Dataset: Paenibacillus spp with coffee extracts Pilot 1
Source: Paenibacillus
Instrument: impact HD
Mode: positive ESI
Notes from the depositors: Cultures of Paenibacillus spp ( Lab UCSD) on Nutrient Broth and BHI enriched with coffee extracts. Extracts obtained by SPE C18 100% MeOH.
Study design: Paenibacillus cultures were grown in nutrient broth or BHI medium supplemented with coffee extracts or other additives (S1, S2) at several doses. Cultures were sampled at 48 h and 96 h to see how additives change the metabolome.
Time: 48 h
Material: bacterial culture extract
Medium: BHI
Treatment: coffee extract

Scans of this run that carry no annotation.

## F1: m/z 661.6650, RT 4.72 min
strong (>30%): 244.1113 341.1706
medium (5-30%): 110.0394 120.0503 147.0496 245.1114 269.0914 278.1337 296.1502 342.1740 343.1751 363.1669 367.2264 380.1602 395.2214 397.1548 485.2373 485.7321 526.2667 573.3146 623.8122 632.8113

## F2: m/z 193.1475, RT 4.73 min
strong (>30%): 107.0275 108.0349 135.0623 138.0375 150.0877 151.0959 193.1473
medium (5-30%): 109.0428 110.0390 121.0453 123.0121 136.0701 149.0807 152.0992 178.1224
weak (<5%): 95.0259 134.0666 137.0769

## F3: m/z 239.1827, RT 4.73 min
strong (>30%): 98.9414 116.9534
medium (5-30%): 95.0512 105.0365 107.0510 109.0681 110.0371 134.9664
weak (<5%): 67.0156 81.0311 93.0342 152.9834

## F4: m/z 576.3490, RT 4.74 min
strong (>30%): 110.0386 183.1258 211.1233 223.1356 251.1329
medium (5-30%): 70.0256 86.0607 116.0385 129.0733 138.0375 178.1106 184.1303 212.1286 224.1383 229.1341 235.0985 252.1348 301.1610 314.1612 326.1952 461.2794 576.3489

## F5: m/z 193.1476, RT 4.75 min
strong (>30%): 108.0355 135.0628 150.0880 151.0958 193.1473
medium (5-30%): 95.0256 107.0276 109.0423 136.0703 138.0377 149.0800 152.0990 178.1227
weak (<5%): 80.0119 121.0452 134.0672

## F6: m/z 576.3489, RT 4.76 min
strong (>30%): 110.0387 183.1259 211.1233 223.1352 251.1329
medium (5-30%): 70.0257 116.0390 120.0486 129.0726 138.0357 178.1084 184.1301 206.1091 212.1271 224.1387 229.1358 252.1365 266.1087 314.1599 326.1940 363.1672 576.3518

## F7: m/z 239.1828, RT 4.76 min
strong (>30%): 98.9407 116.9537
medium (5-30%): 67.0154 71.9135 95.0508 134.9683 152.9819
weak (<5%): 70.0263 83.0243 110.0432

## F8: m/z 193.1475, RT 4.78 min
strong (>30%): 108.0353 135.0627 150.0880 151.0957 193.1473
medium (5-30%): 80.0119 107.0274 109.0423 110.0389 121.0455 134.0662 136.0702 138.0377 149.0802 152.0989 178.1227
weak (<5%): 95.0252

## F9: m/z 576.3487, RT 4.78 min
strong (>30%): 110.0386 183.1257 211.1227 223.1356 251.1333 326.1945
medium (5-30%): 70.0260 86.0601 116.0384 120.0483 129.0717 138.0361 178.1093 184.1287 212.1250 217.1016 224.1384 229.1352 252.1349 327.1953 363.1682 461.2815

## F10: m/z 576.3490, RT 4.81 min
strong (>30%): 110.0388 183.1259 211.1237 223.1360 251.1327
medium (5-30%): 70.0258 86.0590 116.0401 120.0490 138.0376 166.0372 178.1104 184.1267 206.1076 212.1265 217.0941 224.1392 229.1362 235.0990 252.1358 326.1961 461.2822

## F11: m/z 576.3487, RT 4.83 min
strong (>30%): 110.0390 183.1254 211.1233 223.1358 251.1319
medium (5-30%): 70.0266 86.0600 111.0413 116.0396 120.0495 129.0730 138.0376 178.1087 184.1286 212.1265 224.1394 229.1355 235.1015 252.1342 314.1573 326.1949 576.3467

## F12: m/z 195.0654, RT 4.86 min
strong (>30%): 108.0354 138.0373
medium (5-30%): 83.0231 107.0269 109.0424 110.0384 123.0120 135.0623 136.0700 150.0881 151.0955 193.1468 195.0650
weak (<5%): 98.0250 109.0071

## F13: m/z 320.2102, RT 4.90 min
strong (>30%): 120.0495
medium (5-30%): 70.0265 103.0198 110.0382 121.0525 166.0614
weak (<5%): 84.0436 129.0713 149.0334

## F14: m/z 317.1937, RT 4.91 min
strong (>30%): 120.0498
medium (5-30%): 70.0257 84.0438 103.0213 110.0375 121.0550 131.0185 166.0594 272.1191 317.1954
weak (<5%): 95.0506 112.0559 129.0727 149.1078

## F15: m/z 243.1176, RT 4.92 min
strong (>30%): 98.9410 116.9543
medium (5-30%): 108.0361 110.0384 120.0486 121.0478 124.0560 134.9668 150.0852 152.9811 153.0385 154.0462 197.0878 198.0910 199.1026 241.1513
weak (<5%): 149.0793 158.9699

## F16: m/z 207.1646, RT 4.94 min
strong (>30%): 121.0452 122.0530 149.0800 164.1052 165.1129 207.1647
medium (5-30%): 123.0600 125.0778 150.0869 166.1168 192.1398
weak (<5%): 151.0955 163.0971

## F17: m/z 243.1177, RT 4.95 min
strong (>30%): 98.9407 116.9541
medium (5-30%): 108.0360 109.0693 120.0494 134.9677 135.0630 150.0875 152.9842 154.0469 197.0826 198.0934 199.1018 241.1530
weak (<5%): 91.0188 103.0197 124.0588 139.9759 155.0528

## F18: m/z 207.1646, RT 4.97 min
strong (>30%): 121.0447 122.0528 164.1054 165.1129 207.1648
medium (5-30%): 123.0595 125.0772 135.0619 149.0799 150.0873 166.1147 192.1414

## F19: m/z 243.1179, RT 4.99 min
strong (>30%): 98.9412 116.9540
medium (5-30%): 70.0252 120.0487 124.0562 134.9685 150.0907 154.0455 199.1000
weak (<5%): 241.1485

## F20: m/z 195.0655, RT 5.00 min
strong (>30%): 138.0374
medium (5-30%): 83.0236 108.0341 110.0385 123.0118 139.0414 195.0649
weak (<5%): 70.0254 98.0249 109.0075

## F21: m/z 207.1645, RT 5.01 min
strong (>30%): 121.0447 122.0525 149.0799 164.1063 165.1131 207.1645
medium (5-30%): 94.0317 123.0588 125.0773 148.0811 150.0897 163.0968 166.1160 167.0925 192.1394
weak (<5%): 82.0165 96.0339 107.0291 109.0413 135.0614 177.1142

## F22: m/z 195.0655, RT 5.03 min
strong (>30%): 138.0373
medium (5-30%): 83.0238 110.0387 123.0124 195.0652
weak (<5%): 109.0069

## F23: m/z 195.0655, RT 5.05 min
strong (>30%): 138.0375 195.0653
medium (5-30%): 83.0233 110.0389 123.0128 139.0414
weak (<5%): 109.0074 154.0474

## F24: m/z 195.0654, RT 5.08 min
strong (>30%): 138.0373
medium (5-30%): 83.0233 109.0068 110.0385 123.0122 195.0650
weak (<5%): 139.0400

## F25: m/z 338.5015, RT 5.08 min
strong (>30%): 70.0252 110.0387
medium (5-30%): 84.0435 102.0207 104.9589 111.0444 115.0537 120.0504 129.0726 130.9717 139.0954 147.0857 155.0658 184.0849 217.1120 225.1237 226.1343 240.1118 244.1472 248.1352 249.1191 266.1440

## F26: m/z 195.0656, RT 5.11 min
strong (>30%): 138.0375
medium (5-30%): 83.0238 109.0069 110.0386 123.0121 195.0655
weak (<5%): 139.0395

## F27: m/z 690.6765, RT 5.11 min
strong (>30%): 331.1485 428.2074
medium (5-30%): 70.0256 120.0511 183.1247 195.0919 212.1195 217.0612 226.1012 269.0909 278.1364 296.1465 323.1583 380.1618 395.2195 397.1576 429.2069 485.2402 526.2608 632.8130 673.3387 682.3496

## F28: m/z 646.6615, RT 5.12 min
strong (>30%): 331.1496 363.1681 428.2072
medium (5-30%): 110.0395 120.0490 195.0899 226.1004 266.1068 278.1309 296.1455 314.1634 323.1571 395.2225 419.7139 420.2136 567.7975 602.8289 607.8236 616.8263 617.3303 617.8327 628.2916

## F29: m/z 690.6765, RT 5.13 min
strong (>30%): 120.0503 323.1593 331.1494 428.2048 429.2100
medium (5-30%): 195.0903 212.1187 226.1005 229.1353 269.0895 278.1349 296.1439 314.1213 380.1614 395.2173 397.1566 485.2377 485.7381 573.3121 624.3133 673.3417 682.3564

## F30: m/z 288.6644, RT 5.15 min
strong (>30%): 110.0385 178.1097 223.1366
medium (5-30%): 70.0255 86.0600 111.0420 116.0392 138.0375 224.1373 251.1326
weak (<5%): 179.1129

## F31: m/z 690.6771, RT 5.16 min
strong (>30%): 331.1505 428.2056
medium (5-30%): 120.0500 195.0904 212.1194 217.0616 226.1000 229.1350 269.0899 278.1342 323.1581 377.2056 380.1633 395.2217 397.1582 429.2072 485.2362 526.2629 533.7640 623.8098 673.3411 682.8537

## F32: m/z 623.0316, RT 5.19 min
strong (>30%): 477.9845 540.0035 558.0144 623.0316
medium (5-30%): 125.9615 289.9302 290.9142 331.9430 351.9493 353.9443 373.9562 393.9612 413.9697 415.9643 455.9816 457.9787 475.9887 541.0073
weak (<5%): 269.9202 287.9337 291.9248 333.9391

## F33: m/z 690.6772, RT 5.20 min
strong (>30%): 323.1586 331.1502 428.2067 429.2061
medium (5-30%): 120.0498 195.0915 212.1169 217.0613 226.1003 269.0909 278.1331 296.1498 314.1218 363.1699 380.1617 395.2220 397.1602 485.2385 623.8127 632.8188 673.3417 682.8600

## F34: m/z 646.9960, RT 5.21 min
strong (>30%): 226.0965 331.1477 428.2074
medium (5-30%): 120.0490 195.0903 229.1375 244.1098 266.1095 314.1595 315.1430 323.1572 363.1686 395.2201 419.7122 420.2166 429.2117 558.2886 558.7837 567.7971 616.8264 617.3319 628.2963

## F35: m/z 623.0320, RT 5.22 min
strong (>30%): 477.9844 540.0029 558.0142 623.0314
medium (5-30%): 289.9293 331.9431 351.9499 373.9557 393.9625 413.9694 415.9646 455.9818 457.9780 475.9888 541.0052
weak (<5%): 269.9212 287.9342 290.9149 291.9252 353.9452 395.9588 478.9815

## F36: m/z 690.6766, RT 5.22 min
strong (>30%): 331.1501 428.2079
medium (5-30%): 120.0492 195.0890 212.1185 226.0997 229.1359 269.0904 296.1459 323.1569 380.1653 380.6643 395.2216 429.2101 485.2339 526.2631 533.7617 632.8131 673.3438 674.3491 682.3515 682.8614

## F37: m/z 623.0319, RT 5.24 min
strong (>30%): 477.9846 540.0033 558.0141 623.0318
medium (5-30%): 287.9347 289.9299 331.9413 351.9493 393.9625 413.9696 415.9652 455.9825 457.9784 475.9882 541.0047
weak (<5%): 290.9130 291.9244 353.9442 373.9552 395.9574 559.0193

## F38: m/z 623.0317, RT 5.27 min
strong (>30%): 477.9838 540.0027 558.0146 623.0307
medium (5-30%): 125.9609 269.9226 289.9286 290.9138 291.9233 331.9432 351.9493 353.9465 373.9552 393.9626 395.9572 413.9685 415.9667 455.9816 457.9744 475.9894 541.0048
weak (<5%): 333.9388

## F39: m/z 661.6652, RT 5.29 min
strong (>30%): 244.1104 341.1700
medium (5-30%): 120.0486 147.0511 183.1252 217.1145 227.0829 245.1016 269.0884 278.1352 296.1476 325.1433 342.1712 367.2293 377.2115 395.2249 397.1619 485.2349 485.7331 488.2480 526.2706 659.3414

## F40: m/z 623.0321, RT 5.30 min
strong (>30%): 477.9843 540.0034 558.0150 623.0313
medium (5-30%): 125.9618 287.9342 289.9283 331.9425 333.9374 351.9505 353.9456 393.9617 413.9687 415.9647 455.9823 457.9795 475.9890 541.0074
weak (<5%): 269.9220 290.9134 291.9240 395.9567

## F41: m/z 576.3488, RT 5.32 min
strong (>30%): 110.0386 183.1258 211.1229 223.1353 251.1331 326.1951
medium (5-30%): 70.0253 116.0387 120.0501 178.1097 179.1169 184.1311 206.1060 212.1267 224.1385 229.1344 252.1353 327.1979 363.1657 576.3478
weak (<5%): 217.1023 301.1255

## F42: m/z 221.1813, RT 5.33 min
strong (>30%): 135.0620 136.0707 163.0971 178.1228 179.1301 221.1813
medium (5-30%): 98.9440 121.0452 122.0564 123.0598 137.0762 149.0803 150.0897 161.0770 164.1049 165.1105 180.1322 191.1321 192.1385 206.1551
weak (<5%): 108.0367 161.0470

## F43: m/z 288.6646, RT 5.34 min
strong (>30%): 110.0389 116.0386 178.1103 223.1355
medium (5-30%): 70.0255 138.0390 179.1143 206.1062 224.1390 251.1335
weak (<5%): 86.0612 93.0087 111.0401 181.0827 228.2173

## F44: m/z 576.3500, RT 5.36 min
strong (>30%): 110.0385 183.1261 211.1236 223.1362 251.1332 326.1937
medium (5-30%): 70.0270 116.0380 138.0358 155.0560 178.1107 184.1289 206.1091 212.1261 224.1380 229.1366 252.1340 461.2828 576.3530
weak (<5%): 95.0250 217.1021 327.1976

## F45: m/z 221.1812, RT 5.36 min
strong (>30%): 121.0449 135.0629 136.0695 178.1211 179.1298 221.1805
medium (5-30%): 98.9403 116.9538 133.0464 149.0804 161.0449 161.0820 163.0982 164.1015 165.1082 176.1084 180.1348 191.1266 192.1418 206.1564

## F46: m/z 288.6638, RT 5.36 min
strong (>30%): 110.0387 116.0390 178.1102 223.1360
medium (5-30%): 70.0257 86.0593 111.0420 179.1121 206.1079 224.1373 251.1337
weak (<5%): 234.1043

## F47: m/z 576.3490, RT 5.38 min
strong (>30%): 110.0386 183.1251 211.1234 223.1364 251.1328
medium (5-30%): 95.0262 116.0378 138.0381 155.0557 166.0381 178.1099 184.1299 206.1085 212.1248 224.1378 229.1375 234.1073 252.1344 266.1073 326.1923 327.1999 461.2911

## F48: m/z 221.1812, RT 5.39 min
strong (>30%): 135.0625 136.0714 163.0967 178.1210 179.1300 221.1814
medium (5-30%): 98.9401 108.0328 121.0448 122.0520 133.0468 137.0786 149.0801 150.0842 164.1039 177.1144 192.1403 206.1555
weak (<5%): 176.0997

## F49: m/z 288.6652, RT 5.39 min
strong (>30%): 110.0390 116.0392 178.1094 223.1360
medium (5-30%): 70.0263 111.0421 138.0359 206.1052 228.2145 251.1326
weak (<5%): 86.0605 224.1409 252.1336

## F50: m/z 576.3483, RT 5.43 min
strong (>30%): 110.0383 183.1256 211.1236 223.1350 251.1329
medium (5-30%): 70.0256 86.0605 111.0430 116.0389 138.0361 178.1102 184.1275 217.0995 224.1373 229.1364 234.1042 252.1353 326.1951
weak (<5%): 206.1070 212.1267 314.1576 576.3489

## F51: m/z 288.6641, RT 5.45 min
strong (>30%): 110.0383 116.0388 178.1098 223.1357
medium (5-30%): 70.0261 86.0602 95.0257 111.0418 138.0372 179.1112 224.1355 251.1319
weak (<5%): 93.0098 207.1594

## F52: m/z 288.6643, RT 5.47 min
strong (>30%): 110.0384 178.1088 223.1353
medium (5-30%): 70.0255 86.0595 111.0393 116.0380 179.1155 207.1625 224.1375 251.1332
weak (<5%): 93.0089 138.0377 206.1078

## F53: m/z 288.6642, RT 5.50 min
strong (>30%): 110.0387 178.1105 223.1357
medium (5-30%): 70.0252 86.0600 116.0393 206.1082 224.1405 251.1319
weak (<5%): 111.0422 138.0373

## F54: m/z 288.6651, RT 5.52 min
strong (>30%): 110.0385 116.0395 178.1093 223.1347 251.1336
medium (5-30%): 70.0259 83.0231 86.0603 111.0408 224.1398
weak (<5%): 138.0376 179.1114 206.1086

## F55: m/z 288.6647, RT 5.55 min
strong (>30%): 110.0386 178.1102 223.1354
medium (5-30%): 70.0256 86.0611 116.0391 138.0378 179.1133 224.1406 251.1316
weak (<5%): 95.0253 206.1090

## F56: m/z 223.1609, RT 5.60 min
strong (>30%): 137.0419 223.1603
medium (5-30%): 123.0266 125.0375 138.0476 180.1013 181.1127
weak (<5%): 109.0443 110.0479 139.0618 179.0891

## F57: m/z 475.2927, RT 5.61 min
strong (>30%): 251.0296 307.0960 363.1599
medium (5-30%): 104.9578 147.0871 252.0318 308.0983 364.1682 473.3422
weak (<5%): 120.0505 186.9695 229.1362 269.0411

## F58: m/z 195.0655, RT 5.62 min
strong (>30%): 138.0375
medium (5-30%): 83.0232 110.0389 123.0124 195.0655
weak (<5%): 109.0067

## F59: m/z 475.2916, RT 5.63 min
strong (>30%): 251.0297 307.0960 363.1614
medium (5-30%): 252.0333 308.0999 364.1616

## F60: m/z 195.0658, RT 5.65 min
strong (>30%): 110.0387 138.0374
medium (5-30%): 83.0236 123.0123 195.0657
weak (<5%): 109.0067 139.0403 154.0470
